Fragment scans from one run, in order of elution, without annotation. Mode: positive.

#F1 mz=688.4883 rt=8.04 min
81.031 11
99.082 22
117.091 100
157.104 12
175.111 10
175.132 51
186.124 75
197.114 13
215.146 63
233.177 36
244.169 48
255.155 12
262.198 12
273.186 32
302.208 31
331.227 24
337.100 11
360.245 10
389.267 17
447.287 15
476.337 12
505.338 22
561.356 13
563.373 18
621.420 20
677.444 16
679.461 13
685.968 11

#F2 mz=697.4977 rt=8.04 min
115.079 18
117.093 33
157.104 33
167.080 19
175.134 18
186.124 38
215.142 35
233.173 55
244.172 17
251.181 17
273.185 37
291.200 17
303.832 18
331.200 29
337.106 62
371.277 18
389.247 27
447.297 19
476.842 17
545.379 20
561.360 36
563.381 27
564.382 23
578.637 17
679.467 54
688.483 20
689.514 22
697.506 100

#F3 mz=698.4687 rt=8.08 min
99.082 6
115.075 10
117.087 13
157.122 7
164.929 7
186.130 9
215.144 19
244.166 7
273.190 11
273.695 8
302.205 7
331.219 8
337.104 7
390.266 6
447.288 8
505.325 9
559.517 7
612.121 8
621.424 8
659.470 6
665.464 6
678.508 7
679.443 8
689.000 8
695.473 9
695.993 22
696.497 14
698.475 100

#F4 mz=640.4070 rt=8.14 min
87.044 36
119.065 4
133.080 4
200.115 4
203.126 15
227.192 4
229.140 4
241.106 6
258.167 11
261.174 7
270.280 3
319.214 5
325.199 6
326.204 5
337.104 7
349.268 4
359.201 5
371.245 4
421.377 4
429.277 6
475.270 5
475.296 5
527.355 4
531.290 5
637.930 27
638.440 32
638.606 4
640.410 100

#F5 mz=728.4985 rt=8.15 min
117.091 7
137.106 2
175.132 4
201.820 2
215.141 4
244.166 2
245.185 2
271.119 2
273.204 3
291.843 2
302.710 2
337.106 2
357.266 2
414.301 4
448.302 2
487.322 2
561.369 2
603.413 2
685.438 4
717.515 2
724.602 5
724.958 2
725.531 2
725.610 2
725.830 3
726.020 17
726.522 10
728.500 100

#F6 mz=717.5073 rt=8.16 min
81.031 14
87.042 16
101.060 12
115.074 15
117.092 100
118.089 25
121.030 11
175.098 10
175.130 36
186.123 30
215.151 10
244.166 52
270.715 12
273.186 15
291.215 21
313.195 15
337.110 19
358.766 14
387.239 12
389.254 17
390.265 11
414.305 36
447.299 23
505.891 10
521.811 10
563.380 10
713.542 12
717.512 26

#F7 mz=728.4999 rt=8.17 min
99.080 3
115.075 2
117.090 13
157.116 3
166.130 2
175.136 5
176.141 2
186.119 2
233.178 5
244.153 3
291.217 2
302.208 2
360.248 2
372.242 2
390.264 2
447.294 2
487.330 2
563.387 2
595.336 2
679.444 2
717.518 4
724.987 3
725.377 2
725.495 4
725.596 2
726.018 16
726.526 12
728.498 100

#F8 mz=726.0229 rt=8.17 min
81.034 12
99.080 13
115.073 13
117.091 35
175.134 41
215.144 12
233.173 26
244.166 35
255.167 10
273.190 14
291.219 13
337.107 12
365.139 12
503.321 11
505.331 12
593.335 12
621.409 10
715.567 11
717.512 19
718.002 17
719.512 16
723.000 16
723.332 13
723.387 28
723.600 63
724.398 29
724.469 16
726.017 100

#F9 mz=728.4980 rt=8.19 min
81.030 2
117.091 6
137.099 1
175.133 6
215.121 1
215.141 2
233.173 3
244.162 3
255.155 2
273.186 3
337.102 2
371.240 2
389.254 5
447.300 2
505.343 2
561.360 1
563.378 2
621.417 1
622.426 2
655.054 1
717.503 5
724.597 1
724.974 2
725.613 2
726.016 13
726.178 1
726.528 10
728.497 100

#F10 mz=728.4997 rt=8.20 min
81.031 3
87.044 3
101.095 3
117.091 6
118.095 2
175.132 5
186.124 6
215.148 2
244.164 4
273.187 3
302.213 2
337.109 3
365.133 1
447.292 3
563.374 3
621.410 2
680.458 2
717.506 3
718.009 3
718.510 3
724.473 1
724.960 3
725.173 2
725.493 3
725.828 1
726.022 18
726.525 13
728.499 100

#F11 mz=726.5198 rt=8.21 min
87.045 19
99.080 17
101.095 14
117.091 100
157.119 13
175.133 55
186.123 13
215.144 34
233.177 33
244.165 22
273.186 29
291.218 15
302.209 18
337.111 13
389.262 19
447.296 14
505.335 15
717.513 19
718.505 18
723.397 37
723.546 18
723.601 28
724.392 22
724.470 33
724.597 16
724.969 26
725.014 16
726.522 90

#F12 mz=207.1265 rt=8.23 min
84.044 5
124.088 11
125.073 17
125.093 4
148.088 46
149.059 4
149.090 6
165.113 100
166.097 21
168.106 5
170.158 6
207.125 71

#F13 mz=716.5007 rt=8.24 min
79.070 17
81.032 16
99.079 47
101.097 28
115.075 41
117.092 100
175.133 53
186.127 75
206.139 23
215.146 65
216.149 21
233.173 44
244.166 37
273.186 47
302.208 24
328.758 19
331.223 26
365.134 19
371.243 26
387.234 19
390.253 20
447.300 59
448.285 17
505.339 40
506.330 23
563.381 27
621.412 17
679.456 20

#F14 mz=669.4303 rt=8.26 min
87.044 18
102.062 2
127.073 2
134.073 2
135.121 2
145.092 2
165.079 3
200.119 6
233.176 2
242.289 4
258.158 3
261.172 2
283.262 2
297.678 2
299.087 3
327.065 2
341.200 3
387.239 2
417.237 2
506.384 3
534.323 2
608.693 2
646.902 3
666.885 5
666.952 26
667.460 18
667.710 3
669.432 100

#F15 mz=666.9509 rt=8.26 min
87.044 100
101.068 17
101.098 18
103.082 13
108.093 18
117.090 14
195.036 12
203.130 36
225.116 11
258.161 21
261.167 14
273.186 11
284.067 11
294.180 17
325.197 15
325.270 12
351.223 12
447.202 13
494.494 12
507.001 12
540.318 12
621.404 11
647.434 14
658.969 12
662.862 14
663.410 25
664.976 15
666.959 86

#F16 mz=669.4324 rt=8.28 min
87.043 19
88.048 2
139.820 2
145.083 2
157.086 1
157.120 2
175.132 1
200.120 4
203.126 2
229.142 2
233.175 2
258.173 2
261.156 2
287.176 2
299.139 1
417.243 4
493.300 2
499.343 2
533.329 2
561.355 2
589.357 2
621.417 2
646.434 3
646.941 2
665.973 2
666.954 29
667.456 14
669.430 100

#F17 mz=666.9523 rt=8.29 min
87.043 100
88.046 6
99.078 9
200.119 25
203.126 11
211.090 7
229.144 8
284.708 13
295.211 8
302.208 6
311.292 5
316.205 6
319.214 6
337.104 6
475.279 6
599.362 6
599.434 7
617.408 7
623.930 8
646.922 6
649.402 9
651.050 7
651.435 7
663.450 9
664.411 7
664.475 18
664.985 19
666.954 86

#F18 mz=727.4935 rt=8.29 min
80.956 6
81.032 5
99.080 14
101.094 6
115.078 5
117.092 33
166.128 7
175.130 10
203.186 5
231.157 6
233.179 7
271.150 5
337.107 58
338.107 15
365.143 7
389.256 8
392.775 5
447.288 8
487.325 6
503.319 9
505.341 13
563.382 6
564.375 6
611.428 5
685.437 8
725.007 17
725.498 11
727.489 100

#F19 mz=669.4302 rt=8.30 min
81.031 2
87.045 16
90.977 2
200.121 10
203.127 5
229.138 6
233.174 4
241.107 2
258.170 3
261.169 3
287.182 3
301.190 2
325.202 2
475.285 3
523.140 2
531.307 2
591.365 2
644.024 2
646.428 2
647.450 3
649.417 2
663.261 2
666.753 2
666.960 20
667.459 21
667.526 2
667.771 3
669.432 100

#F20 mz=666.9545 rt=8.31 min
87.043 100
99.077 6
117.092 6
137.102 6
198.090 5
200.124 23
203.124 21
229.145 19
233.183 5
258.174 15
272.181 7
287.684 7
316.211 9
341.201 15
350.948 6
374.255 7
515.343 6
519.341 6
521.343 5
586.450 6
646.415 14
647.429 6
661.354 5
663.464 6
664.460 8
666.950 66

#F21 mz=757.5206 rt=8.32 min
81.032 3
117.091 9
175.133 7
215.144 5
243.210 2
273.186 5
331.234 4
331.737 2
337.105 2
349.243 2
365.133 20
366.136 5
389.254 3
407.310 2
447.297 3
476.809 2
505.338 3
561.358 2
746.535 2
747.030 4
754.004 2
754.093 2
754.554 10
754.957 3
755.044 14
755.547 14
755.613 4
757.521 100

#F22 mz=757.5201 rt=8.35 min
81.030 2
99.080 3
117.092 5
175.135 2
186.121 3
233.181 1
244.166 3
273.187 1
302.209 3
313.194 2
331.219 2
337.107 1
365.131 3
366.145 1
371.236 1
447.299 1
505.346 1
604.424 1
621.423 1
679.460 2
737.504 1
747.534 1
754.066 1
754.545 1
755.037 11
755.544 12
755.961 2
757.521 100

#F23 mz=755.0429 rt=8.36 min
99.079 11
117.091 28
118.093 8
175.133 48
186.126 10
215.151 19
233.173 22
235.171 9
244.165 14
273.183 21
291.221 14
302.211 22
357.781 9
365.136 20
371.240 8
389.251 17
447.295 14
487.319 12
506.350 8
563.349 10
564.392 9
621.424 8
679.466 17
737.508 11
747.038 8
752.557 11
755.040 100

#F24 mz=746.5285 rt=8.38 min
81.031 28
87.042 17
99.081 18
101.099 21
117.091 100
157.123 20
175.134 50
186.124 43
215.145 59
233.176 13
244.165 31
273.187 46
291.216 13
302.206 16
302.712 13
313.194 12
331.232 21
389.249 13
447.292 16
505.334 28
563.377 19
621.418 12
679.464 19
737.506 29
743.192 15
743.865 13
744.166 15
744.845 86

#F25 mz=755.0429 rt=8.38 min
81.031 22
117.090 43
159.143 8
175.134 30
186.124 9
215.145 19
233.175 22
244.168 24
273.186 18
302.209 14
313.184 8
337.103 10
365.133 11
371.235 8
389.249 15
429.280 10
447.289 17
503.319 10
505.329 20
563.350 9
563.384 12
621.411 11
679.464 10
738.510 9
746.531 16
752.543 8
753.507 8
755.042 100

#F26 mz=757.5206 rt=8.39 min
117.091 5
118.095 1
175.134 3
186.123 2
215.147 2
233.177 2
273.190 3
302.208 2
313.197 1
331.226 1
360.751 1
447.298 1
505.334 2
563.375 1
564.375 1
621.410 1
661.446 1
677.441 1
679.464 2
737.501 1
746.528 2
747.033 2
747.535 2
754.547 1
755.042 13
755.460 1
755.543 17
757.520 100

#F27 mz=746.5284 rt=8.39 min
81.031 22
87.044 18
99.082 17
101.098 16
115.077 18
117.091 100
118.096 17
157.105 11
175.131 53
186.125 39
215.147 32
233.175 33
244.168 30
273.188 11
291.217 16
302.210 23
313.200 14
389.248 30
447.296 32
505.333 27
563.372 29
564.380 13
621.412 29
679.456 34
737.514 13
738.500 12
744.846 81
746.525 12

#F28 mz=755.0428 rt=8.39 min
81.032 13
99.077 8
117.089 32
157.123 10
175.131 17
215.149 15
233.175 19
244.168 8
273.186 18
273.696 8
331.208 16
389.250 18
390.255 8
447.300 26
448.303 9
505.328 12
506.333 8
561.357 9
563.375 15
621.419 9
679.460 11
680.466 8
720.359 8
737.492 8
746.541 13
747.021 13
747.528 10
755.043 100

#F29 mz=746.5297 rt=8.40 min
81.030 27
87.043 20
99.080 20
101.095 34
115.075 23
117.092 100
175.134 80
186.124 69
215.148 51
233.174 22
244.167 46
273.187 44
302.207 37
302.713 16
331.216 19
389.252 42
447.290 26
505.334 25
563.374 18
621.422 14
679.465 22
680.466 12
737.510 12
743.196 27
743.531 13
743.869 27
744.503 12
744.850 98

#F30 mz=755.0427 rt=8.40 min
81.028 9
115.076 10
117.092 27
157.124 13
159.140 8
175.132 13
186.124 14
215.144 11
233.178 11
244.171 16
273.187 10
291.218 15
302.214 10
360.759 10
389.251 22
390.261 9
447.290 14
505.335 26
505.864 8
563.376 17
619.402 9
621.416 19
622.419 14
679.458 24
737.505 11
746.544 11
752.550 12
755.038 100

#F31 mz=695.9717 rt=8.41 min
87.045 42
117.089 10
145.088 10
157.124 11
200.109 9
203.126 25
229.137 8
258.162 26
259.177 12
264.802 9
287.189 21
308.291 9
316.204 8
316.696 9
337.107 12
338.108 9
364.213 10
371.196 13
416.323 10
475.282 12
490.343 8
652.944 11
675.905 9
675.964 12
676.458 12
693.510 27
694.005 29
695.969 100

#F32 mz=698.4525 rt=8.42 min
81.031 3
87.043 17
101.065 3
101.102 2
117.090 2
139.075 2
200.120 5
203.129 4
229.140 5
235.134 2
258.166 3
287.194 3
316.206 3
337.108 3
399.241 2
429.307 2
503.318 2
588.913 3
614.546 2
618.427 2
646.424 3
675.453 3
683.536 2
695.552 3
695.877 2
695.969 23
696.476 28
698.454 100

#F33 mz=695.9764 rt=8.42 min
87.028 10
87.044 47
99.079 9
128.835 7
200.124 31
203.131 16
215.142 5
229.145 8
258.162 14
263.180 6
287.184 7
337.105 6
357.196 11
441.299 5
545.349 6
563.405 5
676.247 5
676.948 5
692.965 7
693.487 8
693.512 10
694.003 9
695.974 100

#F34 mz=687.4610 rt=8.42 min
87.044 100
88.050 9
117.091 17
145.087 11
157.126 10
161.087 6
199.147 6
200.122 10
200.234 6
203.131 11
213.108 8
229.146 16
233.174 17
256.191 7
258.163 11
287.188 14
319.211 15
340.214 6
365.131 7
399.275 6
418.233 7
431.275 6
474.120 7
602.416 7
667.421 8
684.415 6
684.461 8
687.466 9

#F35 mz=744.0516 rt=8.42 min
81.030 21
87.045 24
99.080 61
101.098 22
115.075 67
117.090 100
157.125 32
175.135 23
186.122 79
214.144 29
215.143 35
233.174 63
243.160 26
244.165 79
273.190 24
291.225 24
302.210 47
305.872 20
331.224 35
371.236 21
389.252 51
447.289 24
505.339 56
525.351 23
563.384 32
621.409 45
679.467 51
737.505 43

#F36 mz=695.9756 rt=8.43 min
81.031 6
87.044 66
97.063 4
145.090 7
203.129 5
229.129 11
258.163 13
261.179 6
264.850 4
320.214 5
345.740 4
457.283 4
467.868 5
487.327 5
573.360 5
668.861 4
675.454 10
675.951 8
676.437 5
693.503 13
693.990 6
694.462 5
695.975 100

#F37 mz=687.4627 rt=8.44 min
81.032 29
81.070 4
82.035 5
87.044 100
88.048 7
101.061 5
117.091 19
190.900 6
200.120 16
203.127 20
207.104 5
223.094 5
233.173 7
258.161 6
261.160 7
319.207 7
337.106 6
411.235 5
457.327 5
528.353 5
590.400 6
591.411 5
601.432 5
649.408 5
667.086 5
685.438 5
685.475 5
685.553 7

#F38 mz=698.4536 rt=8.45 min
87.043 24
99.085 2
117.088 2
145.083 3
200.123 3
203.123 1
204.098 2
229.141 3
258.167 3
261.169 2
316.211 2
337.107 3
341.185 2
346.882 2
371.245 2
387.223 2
457.264 2
560.359 2
631.410 2
675.348 2
675.446 4
675.960 4
676.955 2
695.557 2
695.974 29
696.390 4
696.476 26
698.453 100

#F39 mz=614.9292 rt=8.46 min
81.029 42
87.043 44
99.080 60
100.083 42
115.082 60
157.128 66
215.156 73
224.007 50
235.158 50
243.158 52
250.855 45
281.236 44
337.102 73
427.348 65
428.289 48
428.353 45
456.313 63
473.993 47
506.999 55
552.178 42
556.893 48
594.404 73
611.396 100
611.888 63
612.391 55
612.927 84
613.326 68
613.404 68

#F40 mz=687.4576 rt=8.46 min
81.031 22
87.044 100
117.084 15
148.005 9
163.115 9
164.932 9
175.131 30
195.134 12
200.112 29
203.127 18
215.151 14
229.096 10
229.133 10
235.151 11
261.161 11
319.215 17
337.110 14
373.056 11
399.240 10
408.308 13
464.177 10
549.522 12
631.388 11
648.906 11
668.001 9
684.451 19
685.420 15
685.513 17

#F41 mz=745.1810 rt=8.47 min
115.076 18
117.091 35
175.131 9
185.117 15
186.126 13
215.147 16
233.176 15
244.167 12
262.201 8
302.213 22
305.869 11
331.213 11
389.248 17
445.274 10
447.296 10
467.810 13
487.324 12
563.375 11
621.417 17
679.470 11
737.519 21
741.877 9
742.474 15
742.503 20
742.999 30
743.198 19
743.516 22
745.181 100

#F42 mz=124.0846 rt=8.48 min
83.058 2
84.045 2
96.044 2
124.087 100

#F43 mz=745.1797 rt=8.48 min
81.032 7
99.082 6
101.098 9
115.074 12
117.091 18
157.107 6
157.119 7
175.133 14
185.114 9
186.128 12
233.170 9
243.159 7
273.189 7
302.220 10
337.106 7
447.291 8
584.394 8
603.412 6
621.413 10
679.457 8
737.509 15
741.475 8
742.435 6
742.495 52
742.999 30
743.193 13
743.515 17
745.178 100

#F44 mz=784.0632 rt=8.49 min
81.029 15
87.049 11
89.061 12
101.100 15
117.090 44
124.091 12
175.137 20
186.128 18
197.119 11
233.175 24
244.175 17
332.143 11
337.106 11
365.136 18
389.220 13
400.753 14
429.137 14
430.292 11
504.374 12
619.434 21
662.480 11
711.468 16
725.845 12
737.514 17
776.051 16
778.095 13
782.073 12
784.063 100

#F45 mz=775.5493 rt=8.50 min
81.031 25
117.091 100
131.028 10
159.133 10
175.133 44
186.126 38
206.147 10
215.146 70
233.176 39
242.191 9
244.169 43
245.172 9
267.095 13
271.149 9
271.229 11
291.225 10
302.207 13
337.109 9
349.260 10
367.164 9
389.261 9
449.331 9
487.324 12
563.375 12
737.499 11
744.208 11
745.175 10
772.471 13

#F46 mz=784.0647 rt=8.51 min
99.083 11
102.105 8
117.088 28
175.135 32
176.137 8
233.174 25
234.183 9
244.173 8
273.182 8
299.708 8
331.231 16
337.106 11
349.259 11
360.751 13
389.256 9
407.307 11
447.310 12
545.351 8
563.385 12
566.384 9
621.431 14
661.453 10
679.469 9
698.445 10
775.532 10
777.544 8
781.585 25
784.069 100

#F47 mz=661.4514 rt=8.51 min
99.076 4
117.091 8
137.109 4
156.078 4
157.121 11
177.160 5
184.890 3
186.130 4
206.129 4
206.147 6
230.980 5
234.171 4
235.154 7
293.200 4
293.705 4
322.217 4
337.063 4
383.141 5
412.287 4
438.309 4
527.357 4
592.774 4
657.987 4
658.975 15
659.446 6
659.480 9
659.518 7
661.452 100

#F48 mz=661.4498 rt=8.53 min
81.032 4
85.028 3
89.061 3
99.080 4
117.093 4
139.080 3
157.123 5
164.928 2
177.115 2
206.143 2
221.147 2
251.187 2
284.806 3
322.229 2
351.746 3
365.129 3
379.216 2
417.920 2
543.792 3
609.362 3
624.981 2
658.969 13
659.206 3
659.476 8
659.897 2
661.451 100

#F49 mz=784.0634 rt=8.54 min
81.031 8
87.041 9
99.081 9
117.091 33
175.131 28
215.143 8
233.176 14
260.233 6
273.184 12
291.215 9
302.214 6
302.707 8
331.222 7
389.251 13
390.258 9
429.279 6
445.282 6
447.285 11
505.337 13
506.340 7
563.378 6
621.414 10
679.459 12
737.501 10
776.053 12
781.584 12
782.073 8
784.061 100

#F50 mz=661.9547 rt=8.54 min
79.930 4
81.035 3
88.045 5
100.089 4
115.080 4
117.093 6
141.051 3
157.122 10
160.129 3
177.118 12
185.114 3
215.164 5
255.121 4
258.164 4
264.183 3
322.222 3
337.098 4
383.137 3
405.244 3
433.295 3
496.261 5
506.336 3
561.360 3
652.417 3
658.977 6
659.488 14
659.984 14
661.956 100

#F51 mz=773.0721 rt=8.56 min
81.031 18
87.045 13
99.080 15
115.075 13
117.091 100
157.103 21
157.121 15
175.133 71
186.127 28
215.145 44
233.174 42
244.167 44
273.185 33
291.215 14
302.209 23
313.209 9
331.209 11
389.254 28
407.304 11
445.272 9
447.290 25
505.337 25
506.339 10
563.384 23
621.419 21
679.465 13
737.510 16
738.505 13

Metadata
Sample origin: Homo sapiens
Mass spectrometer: maXis
Preparation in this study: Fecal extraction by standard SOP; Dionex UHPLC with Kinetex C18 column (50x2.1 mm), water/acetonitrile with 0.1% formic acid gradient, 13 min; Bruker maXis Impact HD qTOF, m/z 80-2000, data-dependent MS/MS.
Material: feces
Data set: Danone fermentation study
